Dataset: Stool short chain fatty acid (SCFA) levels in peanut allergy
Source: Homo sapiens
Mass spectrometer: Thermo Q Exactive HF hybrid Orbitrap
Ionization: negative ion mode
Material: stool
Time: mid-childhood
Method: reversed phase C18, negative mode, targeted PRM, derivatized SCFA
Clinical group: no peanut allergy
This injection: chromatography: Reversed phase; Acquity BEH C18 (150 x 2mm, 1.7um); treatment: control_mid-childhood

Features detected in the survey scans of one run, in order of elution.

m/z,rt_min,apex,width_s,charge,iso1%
315.8328,9.78,6.4e3,4,-,-
388.8779,9.78,7.8e3,9,-,-
363.8690,9.78,7.7e3,17,-,-
254.9052,9.78,6.3e3,3,-,-
295.1370,9.78,6.3e3,8,-,-
311.1491,9.78,6.1e3,6,-,-
229.9004,9.79,6.9e3,11,-,-
369.1736,9.80,8.0e3,10,-,-
283.0853,9.80,7.8e3,11,-,-
459.8838,9.81,6.2e3,3,-,-
383.2073,9.81,1.3e4,3,-,-
439.2810,9.81,1.1e4,3,-,-
207.9565,9.81,6.5e3,2,-,-
174.0010,9.81,6.1e3,13,-,-
283.1005,9.81,1.1e4,8,-,-
234.9757,9.81,8.3e3,3,-,-
430.9278,9.81,7.2e3,10,-,-
392.8692,9.81,6.1e3,2,-,-
379.2334,9.82,7.5e3,20,-,-
180.9293,9.82,8.8e3,3,-,-
223.9013,9.82,8.7e3,36,-,-
162.8923,9.82,7.2e3,5,-,-
328.8940,9.82,6.3e3,3,-,-
174.9139,9.83,1.5e4,3,-,-
342.1821,9.83,9.0e3,5,-,-
257.1390,9.83,7.7e3,15,-,-
342.8724,9.83,6.3e3,5,-,-
184.8944,9.83,6.2e3,2,-,-
171.1016,9.83,7.7e3,7,-,-
297.0585,9.84,1.8e4,3,-,-
272.0934,9.84,9.8e3,1,-,-
359.1704,9.84,9.3e3,8,-,-
286.9695,9.84,6.7e3,11,-,-
356.9235,9.84,1.0e4,11,-,-
339.9080,9.84,7.6e3,3,-,-
225.9150,9.84,6.3e3,5,-,-
396.1537,9.85,1.1e4,8,-,-
165.9296,9.85,6.6e3,2,-,-
482.9978,9.85,9.4e3,4,-,-
183.0264,9.85,7.6e3,3,-,-
455.1418,9.85,6.7e3,6,-,-
292.9865,9.85,6.7e3,2,-,-
343.1754,9.85,6.6e3,3,-,-
367.9866,9.86,9.6e3,3,-,-
178.8143,9.86,9.6e3,5,-,-
235.9900,9.86,8.2e3,22,-,-
370.0131,9.86,7.9e3,3,-,-
209.9346,9.86,7.9e3,31,-,-
283.0853,9.86,7.8e3,9,-,-
259.1910,9.86,6.5e3,2,-,-
215.0090,9.86,2.4e4,2,-,-
368.9762,9.86,2.2e4,4,-,-
269.1391,9.86,1.0e4,11,-,-
176.8162,9.86,7.7e3,5,-,-
316.0933,9.87,1.1e4,3,-,-
385.1218,9.87,8.3e3,8,-,-
384.0809,9.87,8.1e3,3,-,-
316.9055,9.87,7.7e3,8,-,-
290.9029,9.87,6.4e3,5,-,-
313.1112,9.87,6.4e3,10,-,-
259.9088,9.87,6.2e3,5,-,-
255.0328,9.87,8.9e3,32,-,-
394.9527,9.87,8.0e3,3,-,-
159.9807,9.87,7.3e3,40,-,-
439.2808,9.88,1.2e4,3,-,-
368.0647,9.88,9.6e3,2,-,-
403.8779,9.88,8.5e3,2,-,-
372.0130,9.88,8.3e3,2,-,-
164.0454,9.88,7.9e3,9,-,-
406.0628,9.88,7.5e3,2,-,-
272.0950,9.88,2.6e4,3,-,-
394.8911,9.88,8.1e3,16,-,-
388.0239,9.88,7.9e3,3,-,-
267.8865,9.88,6.3e3,2,-,-
162.0185,9.88,6.3e3,3,-,-
411.8930,9.88,6.2e3,3,-,-
463.1380,9.88,1.2e4,7,-,-
444.8905,9.88,8.4e3,21,-,-
313.1749,9.88,8.0e3,1,-,-
396.9498,9.88,7.8e3,2,-,-
313.8801,9.88,7.0e3,6,-,-
328.5003,9.88,6.5e3,3,-,-
234.1574,9.88,6.4e3,2,-,-
384.8840,9.88,6.3e3,3,-,-
439.1403,9.89,1.8e4,8,-,-
425.0957,9.89,1.0e4,31,-,-
173.0445,9.89,7.5e3,5,-,-
274.8853,9.89,6.4e3,2,-,-
181.9309,9.89,6.2e3,8,-,-
162.9113,9.89,8.9e3,35,-,-
201.0760,9.89,6.2e3,3,-,-
382.8609,9.89,6.2e3,10,-,-
203.0555,9.90,1.1e4,23,-,-
273.1703,9.90,9.7e3,2,-,-
431.2281,9.90,8.4e3,2,-,-
360.8574,9.90,7.7e3,33,-,-
383.1336,9.90,6.9e3,15,-,-
379.1757,9.90,1.5e4,4,-,-
221.9021,9.90,9.4e3,43,-,-
311.0956,9.90,6.5e3,2,-,-
381.1914,9.91,1.7e4,5,-,-
263.8890,9.91,6.7e3,5,-,-
437.8478,9.91,6.3e3,3,-,-
254.9052,9.91,7.6e3,5,-,-
228.9596,9.91,7.3e3,20,-,-
335.1859,9.92,7.9e3,3,-,-
282.9361,9.92,1.2e4,29,-,-
187.1329,9.92,6.5e3,7,-,-
395.2069,9.92,7.1e3,2,-,-
244.9390,9.92,6.3e3,3,-,-
385.1323,9.93,1.9e4,4,-,-
345.9012,9.93,8.7e3,54,-,-
187.9408,9.93,7.2e3,17,-,-
388.8779,9.93,6.3e3,2,-,-
274.8854,9.93,6.3e3,4,-,-
435.1231,9.94,7.6e3,9,-,-
243.9555,9.94,6.5e3,13,-,-
243.1232,9.94,9.5e3,82,-,-
312.9348,9.94,6.6e3,2,-,-
265.0303,9.95,7.8e3,10,-,-
409.1662,9.95,7.3e3,17,-,-
162.8923,9.95,6.4e3,5,-,-
385.1687,9.95,1.8e4,14,-,-
309.8560,9.95,8.1e3,13,-,-
185.0809,9.95,7.3e3,2,-,-
154.9949,9.95,7.3e3,3,-,-
187.8726,9.95,7.1e3,21,-,-
336.1753,9.96,2.4e4,5,-,-
201.1123,9.96,1.5e4,11,-,-
363.8689,9.96,9.1e3,17,-,-
215.1645,9.96,8.1e3,5,-,-
339.9079,9.96,7.5e3,5,-,-
305.9171,9.96,7.4e3,1,-,-
366.8742,9.96,7.1e3,2,-,-
315.8327,9.96,6.8e3,10,-,-
290.9029,9.96,6.8e3,3,-,-
314.9235,9.96,6.5e3,6,-,-
316.8963,9.96,8.5e3,33,-,-
391.1256,9.96,7.9e3,2,-,-
374.1352,9.96,7.7e3,2,-,-
336.8554,9.96,6.4e3,8,-,-
168.0291,9.96,6.1e3,6,-,-
331.0792,9.96,2.6e4,3,-,-
213.0145,9.96,2.0e4,11,-,-
180.9288,9.96,9.8e3,14,-,-
369.9051,9.96,7.0e3,5,-,-
173.1173,9.96,6.4e3,10,-,-
328.1300,9.97,1.4e4,4,-,-
190.9036,9.97,6.4e3,5,-,-
320.8703,9.97,6.2e3,5,-,-
430.8599,9.97,9.1e3,9,-,-
219.8446,9.97,7.9e3,3,-,-
322.9037,9.97,6.1e3,8,-,-
397.1628,9.98,2.0e4,4,1,28
345.1703,9.98,1.5e4,3,-,-
319.1133,9.98,1.3e4,3,-,-
169.8326,9.98,1.0e4,9,-,-
159.9379,9.98,9.4e3,5,-,-
399.0001,9.98,8.6e3,3,-,-
229.9004,9.98,7.1e3,11,-,-
485.0689,9.98,6.2e3,3,-,-
375.1808,9.98,2.5e4,4,-,-
261.8920,9.98,1.1e4,18,-,-
383.2071,9.98,1.0e4,5,-,-
170.8321,9.98,8.6e3,16,-,-
175.0600,9.98,6.5e3,4,-,-
365.8884,9.99,7.5e3,4,-,-
219.9493,9.99,6.8e3,8,-,-
174.9970,10.00,1.5e4,3,-,-
215.0917,10.00,9.6e3,68,-,-
283.9129,10.00,9.4e3,74,-,-
227.1281,10.00,7.5e3,6,-,-
496.1011,10.00,8.5e3,2,-,-
256.9384,10.00,7.9e3,7,-,-
180.8986,10.00,7.6e3,28,-,-
352.9117,10.00,6.4e3,2,-,-
174.9138,10.01,1.7e4,13,-,-
171.0264,10.01,8.1e3,54,-,-
403.8778,10.01,8.0e3,6,-,-
314.9236,10.01,6.6e3,4,-,-
181.9308,10.01,6.6e3,1,-,-
295.1368,10.01,6.4e3,4,-,-
294.9847,10.02,9.9e3,42,-,-
187.1329,10.02,6.7e3,3,-,-
288.9530,10.02,9.8e3,24,-,-
235.8611,10.02,8.3e3,15,-,-
369.9051,10.02,7.0e3,10,-,-
379.2332,10.03,7.2e3,13,-,-
366.8742,10.03,7.6e3,3,-,-
255.1056,10.04,1.4e4,6,-,-
285.1258,10.04,1.0e4,6,-,-
209.0116,10.04,7.6e3,5,-,-
432.8646,10.04,7.1e3,27,-,-
435.2593,10.04,6.2e3,2,-,-
190.9479,10.04,2.0e4,9,-,-
373.1493,10.04,1.0e4,22,-,-
382.1381,10.04,9.3e3,4,-,-
208.0355,10.04,9.1e3,3,-,-
443.1678,10.04,7.3e3,3,-,-
243.1595,10.04,6.1e3,3,-,-
